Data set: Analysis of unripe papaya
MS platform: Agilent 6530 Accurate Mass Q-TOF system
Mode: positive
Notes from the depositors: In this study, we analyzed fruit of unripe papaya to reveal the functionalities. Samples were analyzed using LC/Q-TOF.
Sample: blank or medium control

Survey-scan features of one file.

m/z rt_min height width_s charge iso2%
142.964 0.09 2.3e3 5 - -
100.930 0.09 1.4e3 2 - -
108.961 0.14 1.2e3 26 - -
154.968 0.15 2.4e3 9 - -
125.965 0.15 1.8e3 3 - -
143.961 0.17 1.4e3 7 - -
186.958 0.19 1.3e3 2 - -
223.987 0.21 1.4e3 12 - -
139.964 0.22 1.9e3 1 - -
115.934 0.22 1.3e3 6 - -
131.932 0.24 1.6e3 4 - -
97.933 0.25 1.4e3 6 - -
139.966 0.26 2.2e3 11 - -
156.970 0.26 1.3e3 2 - -
125.965 0.27 1.7e3 4 - -
138.973 0.27 1.2e3 2 - -
98.967 0.27 1.5e3 2 - -
142.053 0.28 1.2e3 7 - -
154.970 0.29 2.0e3 3 - -
156.971 0.29 1.3e3 2 - -
159.970 0.29 1.3e3 7 - -
119.028 0.30 1.3e3 20 - -
131.931 0.31 2.3e3 26 - -
172.974 0.31 1.5e3 2 - -
125.966 0.31 1.4e3 4 - -
144.981 0.32 2.0e3 12 - -
246.862 0.33 1.3e3 9 - -
130.965 0.33 2.0e3 2 - -
154.968 0.35 1.9e3 4 - -
156.970 0.36 1.3e3 4 - -
112.959 0.37 2.4e3 26 - -
99.967 0.38 1.6e3 19 - -
98.965 0.38 2.2e3 21 - -
172.974 0.38 2.0e3 1 - -
157.966 0.39 2.2e3 9 - -
98.012 0.41 2.3e3 18 - -
139.971 0.42 1.6e3 2 - -
121.139 0.42 1.6e3 4 - -
143.961 0.42 1.5e3 13 - -
178.991 0.42 1.3e3 11 - -
